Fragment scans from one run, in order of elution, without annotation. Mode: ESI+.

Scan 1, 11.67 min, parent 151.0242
mz: 67.0552,81.0705,95.0862,100.0248,101.0369,109.0657,109.1017,128.0193,151.0245
I: 55.01,77.24,77.17,63.14,41.09,60.81,77.02,98.43,100.00

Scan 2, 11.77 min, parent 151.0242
mz: 67.0546,81.0705,95.0859,100.0247,105.0702,109.0654,109.1014,114.0115,124.0212,128.0190,151.0247
I: 57.37,34.35,100.00,38.18,31.64,43.02,40.67,29.30,32.15,25.51,66.85

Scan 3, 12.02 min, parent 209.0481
mz: 162.0727,168.0637,207.0343,209.0477
I: 27.73,27.78,34.59,100.00

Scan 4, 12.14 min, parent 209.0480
mz: 73.9217,76.0490,95.0859,203.9382,209.0480
I: 27.79,32.06,49.06,34.06,100.00

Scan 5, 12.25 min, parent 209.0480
mz: 65.9319,81.0702,203.9373,209.0481
I: 27.32,37.06,38.21,100.00

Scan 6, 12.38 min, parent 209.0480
mz: 78.9646,209.0484
I: 28.58,100.00

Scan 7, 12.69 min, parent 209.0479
mz: 55.0550,57.0708,69.0706,97.0651,97.1015,108.8548,123.1169,190.8285,209.0476
I: 36.65,27.54,43.63,28.88,32.03,31.57,28.42,29.15,100.00

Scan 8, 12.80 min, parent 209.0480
mz: 68.9544,203.9389,209.0485
I: 46.89,40.60,100.00

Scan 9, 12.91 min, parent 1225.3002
mz: 91.0579,167.0555,217.2023,285.0073,286.0097,287.0083,299.0629,300.0635,301.0611,303.3331,355.0715,356.0700,357.0695,359.0296,360.0300,361.0280,362.0251,1225.3015
I: 15.39,7.43,14.61,11.07,4.72,8.67,9.10,6.76,7.00,5.39,8.86,5.41,9.18,5.55,7.18,9.90,5.58,100.00

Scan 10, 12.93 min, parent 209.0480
mz: 50.0553,81.0703,92.9021,93.0703,95.0862,136.9626,209.0479
I: 35.62,68.80,45.43,46.97,58.30,41.28,100.00

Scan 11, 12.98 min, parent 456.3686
mz: 89.8994,100.1101,153.0032,153.0882,155.0189,171.0138,181.0712,197.0660,433.0365
I: 6.10,5.68,18.10,5.48,14.32,100.00,6.86,28.42,7.12

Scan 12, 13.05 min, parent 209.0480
mz: 159.9800,209.0485
I: 28.81,100.00

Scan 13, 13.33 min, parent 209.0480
mz: 53.0938,74.7926,163.4807,176.5077,180.4198,192.0631,209.0478
I: 45.14,46.79,52.29,51.41,42.78,58.10,100.00

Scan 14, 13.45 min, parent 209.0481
mz: 207.0337,209.0482
I: 55.17,100.00

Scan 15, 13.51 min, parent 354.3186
mz: 57.0706,61.0111,62.9904,71.0863,73.0475,75.0267,77.0060,79.0216,91.0579,93.0371,95.0164,107.0526,117.0734,121.0682,131.0888,147.0834,303.3193,313.2928
I: 11.49,100.00,13.43,15.58,15.31,54.15,37.52,72.07,15.09,60.30,83.40,19.58,66.55,12.74,57.52,14.26,9.20,13.95

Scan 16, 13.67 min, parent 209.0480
mz: 207.0340,209.0479
I: 37.15,100.00

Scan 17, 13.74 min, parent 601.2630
mz: 106.9077,128.1107,149.8223,198.9666,209.0988,216.7622,270.9857,293.0542,303.3143,303.3465,345.0239,371.9173,495.4649,601.2628
I: 1.84,2.06,2.15,2.27,1.96,16.24,12.02,2.35,3.04,2.74,5.09,2.06,2.22,100.00

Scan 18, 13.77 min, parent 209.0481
mz: 144.1585,192.0674,209.0480
I: 47.04,44.42,100.00

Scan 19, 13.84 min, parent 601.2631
mz: 51.9189,98.8710,105.0930,150.8124,270.9854,601.2623
I: 3.05,3.00,3.40,3.10,11.78,100.00

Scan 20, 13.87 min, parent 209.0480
mz: 72.0568,155.9260,190.2304,209.0481
I: 50.66,55.98,57.64,100.00

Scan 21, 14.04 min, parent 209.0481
mz: 54.9911,89.9207,200.0753,209.0487
I: 29.10,30.57,32.50,100.00

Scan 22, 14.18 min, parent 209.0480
mz: 59.0489,69.0342,118.9786,209.0473
I: 25.29,23.12,23.72,100.00

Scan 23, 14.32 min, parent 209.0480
mz: 178.0739,209.0485
I: 36.17,100.00

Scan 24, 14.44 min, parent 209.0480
mz: 57.0892,65.0712,81.0199,102.8634,209.0487
I: 31.84,31.37,34.47,38.60,100.00

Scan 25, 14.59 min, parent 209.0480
mz: 99.0006,152.1607,209.0470
I: 46.62,41.10,100.00

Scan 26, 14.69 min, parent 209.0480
mz: 87.0617,92.0667,132.1168,209.0466
I: 56.30,50.85,59.77,100.00

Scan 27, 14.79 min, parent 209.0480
mz: 50.3157,63.3589,64.2916,78.3884,83.6137,83.7791,144.2282,149.5551,209.0479
I: 27.61,31.01,27.95,23.67,22.20,21.46,28.27,27.03,100.00

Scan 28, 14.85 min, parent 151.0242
mz: 81.0707,83.9044,95.0855,109.0651,117.1590,123.0801,128.0197,137.1610,151.0246
I: 39.87,26.44,40.50,35.50,26.37,26.34,60.35,31.05,100.00

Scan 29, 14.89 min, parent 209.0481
mz: 86.0853,176.8523,209.0484
I: 25.75,27.29,100.00

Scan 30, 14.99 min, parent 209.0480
mz: 71.9561,97.9269,134.1736,207.0315,209.0479
I: 22.45,21.25,21.59,26.85,100.00

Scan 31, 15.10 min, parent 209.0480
mz: 164.2090,203.9401,209.0480
I: 37.11,53.89,100.00

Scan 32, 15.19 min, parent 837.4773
mz: 93.0504,141.8727,198.9651,217.9974,228.9749,270.9852,286.9824,288.9982,299.1973,301.2131,303.3252,329.0276,481.3087,512.7402,581.2365,583.2526,837.4766
I: 4.63,1.64,1.99,7.61,1.96,19.97,3.52,4.10,5.23,4.92,1.97,26.56,2.03,1.69,34.67,54.30,100.00

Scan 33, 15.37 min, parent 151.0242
mz: 81.0705,95.0859,100.0244,109.0649,109.1010,128.0192,146.0308,151.0241
I: 28.30,42.94,42.43,66.16,30.71,78.17,40.01,100.00

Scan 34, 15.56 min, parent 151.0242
mz: 100.0248,109.0647,109.9033,128.0197,131.8675,146.0301,151.0242
I: 27.17,38.77,40.11,92.92,34.89,38.40,100.00

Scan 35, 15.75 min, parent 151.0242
mz: 81.0706,81.9449,95.0863,109.0651,117.9670,128.0188,146.0300,151.0248
I: 24.56,23.68,28.88,27.71,24.85,46.04,37.87,100.00

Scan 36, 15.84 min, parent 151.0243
mz: 51.0379,81.0709,81.9451,93.0542,95.0856,105.0704,109.0649,109.1015,116.9662,117.9663,128.0195,151.0245
I: 26.03,29.47,30.18,27.88,30.71,38.62,48.39,31.20,44.73,71.29,60.21,100.00

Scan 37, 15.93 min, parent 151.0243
mz: 54.0502,66.0581,81.0705,109.0647,116.9663,117.9664,123.0803,128.0194,151.0240
I: 23.82,29.25,28.88,42.75,30.57,63.72,31.03,35.72,100.00

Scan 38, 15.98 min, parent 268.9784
mz: 85.9542,108.0212,122.1215,267.0004,268.9774
I: 2.46,2.63,3.06,3.84,100.00

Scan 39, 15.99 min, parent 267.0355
mz: 73.0474,91.0578,142.8448,211.0279,224.2670,229.0014,240.9469,252.9823,265.0202
I: 97.90,100.00,8.81,9.82,14.89,44.77,17.34,30.47,24.23

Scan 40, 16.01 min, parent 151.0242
mz: 67.0548,70.9573,73.0474,75.0262,81.0703,93.0371,93.0549,95.0860,105.0704,107.0854,109.0652,109.1011,131.9534,151.0247
I: 20.39,15.31,17.42,14.81,28.56,22.68,24.99,34.40,17.77,19.92,45.83,22.27,48.10,100.00

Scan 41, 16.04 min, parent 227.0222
mz: 52.9989,69.0703,75.9414,148.1372,211.1644,227.0214
I: 13.87,17.93,12.74,15.61,17.02,100.00

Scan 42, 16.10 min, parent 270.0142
mz: 73.0474,121.8881,226.2122
I: 100.00,71.33,74.22

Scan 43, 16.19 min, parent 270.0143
mz: 109.8712,133.1203,220.1913,220.2103
I: 68.08,70.20,76.57,100.00

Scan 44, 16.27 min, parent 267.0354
mz: 73.0474,91.0579,211.0284,220.2654,227.0222,229.0015,240.9476,247.0129,248.9901,250.9704,251.0052,252.9528,252.9829,265.0195,267.0357
I: 100.00,99.78,5.66,6.91,11.78,36.44,4.60,6.58,3.12,7.65,5.29,3.25,29.27,22.20,21.79

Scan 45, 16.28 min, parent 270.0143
mz: 220.1972,256.7298
I: 100.00,38.07

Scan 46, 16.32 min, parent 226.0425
mz: 77.4681,116.8260,133.6547,138.4514,224.2659,226.0435
I: 5.71,5.51,5.81,6.11,6.93,100.00

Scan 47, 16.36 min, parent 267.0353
mz: 73.0474,91.0579,192.9833,211.0269,223.0276,225.0418,227.0221,229.0014,240.9463,243.0166,247.0115,248.9888,250.9663,251.0047,252.9828,265.0201,267.0346
I: 100.00,99.77,3.30,5.98,3.33,6.03,12.23,40.01,3.56,3.91,6.98,4.39,4.34,4.81,26.09,20.80,20.90

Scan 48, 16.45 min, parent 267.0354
mz: 73.0474,91.0578,211.0275,220.2608,225.0429,227.0227,229.0012,240.9470,247.0134,248.9887,251.0040,252.9832,254.9612,265.0194,267.0356
I: 96.40,100.00,7.61,3.85,4.98,9.38,41.64,3.44,5.66,3.24,8.29,23.58,3.38,23.82,19.17

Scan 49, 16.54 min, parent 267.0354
mz: 73.0474,91.0578,192.9798,210.9898,211.0273,224.2744,225.0427,227.0226,229.0021,240.9465,247.0115,251.0054,252.9824,253.9574,265.0193,267.0355
I: 100.00,91.11,3.42,3.68,4.44,5.00,7.71,9.16,33.16,4.44,6.58,8.59,27.60,3.76,17.63,23.70

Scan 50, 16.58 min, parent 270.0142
mz: 58.4809,88.4490,94.0566,116.7415,191.6876,223.5484
I: 55.63,53.26,51.28,62.60,56.46,100.00

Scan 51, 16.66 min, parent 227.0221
mz: 51.2735,61.1859,91.6572,170.5235,222.8532
I: 49.07,54.68,54.45,55.92,100.00

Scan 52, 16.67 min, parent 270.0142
mz: 108.8882,220.1990,255.9628,267.9991
I: 34.95,100.00,50.23,45.08

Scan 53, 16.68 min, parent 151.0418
mz: 51.0638,54.9544,55.0469,56.0330,73.0472,75.0442,81.0706,86.9519,93.0547,95.0864,98.0850,109.1017,123.1168,151.0417
I: 40.80,45.97,43.97,38.96,62.01,60.64,88.13,40.84,93.95,68.21,40.50,77.98,48.10,100.00

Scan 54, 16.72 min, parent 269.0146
mz: 68.9188,73.0473,75.0439,80.0737,91.0579,93.0543,130.0240,228.9996,230.9966,253.9533,254.9597,266.9973
I: 10.15,95.64,24.96,10.10,100.00,28.29,11.70,15.35,40.21,13.29,48.93,96.63

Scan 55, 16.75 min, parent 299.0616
mz: 73.0474,91.0582,225.2639,268.9987,283.7115,285.0289
I: 23.00,16.87,17.11,22.07,15.43,100.00

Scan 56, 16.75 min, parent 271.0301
mz: 122.0873,224.2650,224.2863,254.9640,259.7736,268.9766
I: 72.94,82.24,70.75,100.00,63.28,98.73

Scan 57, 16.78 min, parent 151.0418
mz: 50.0233,73.0475,75.0443,76.9735,81.0707,91.0678,95.0860,109.1018,123.1165,151.0425
I: 24.78,29.32,32.71,23.36,47.58,24.90,45.75,33.64,26.46,100.00

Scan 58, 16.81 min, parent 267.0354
mz: 61.0115,73.0474,91.0579,211.0281,225.0437,227.0216,229.0015,240.9470,247.0134,248.9899,250.9701,251.0047,252.9532,252.9828,254.9634,265.0193,267.0355
I: 3.30,100.00,92.92,6.68,5.22,11.39,33.69,7.25,6.75,3.19,4.80,10.09,3.05,26.16,3.25,23.49,22.49

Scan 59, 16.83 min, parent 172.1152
mz: 72.0448,73.0474,89.0713,90.0747,91.0578,172.1151
I: 3.52,31.40,1.65,2.00,42.53,100.00

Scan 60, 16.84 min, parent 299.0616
mz: 73.0471,91.0574,107.0325,153.1428,214.2118,233.1740,268.9982,285.0275
I: 26.10,18.68,19.97,17.70,22.30,19.89,38.87,100.00

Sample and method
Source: Chlorogloeopsis fritschii PCC 6912
MS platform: Q Exactive HF
Sample: material: cell pellet; extract: 80% methanol; setting: shaking flask culture
Study: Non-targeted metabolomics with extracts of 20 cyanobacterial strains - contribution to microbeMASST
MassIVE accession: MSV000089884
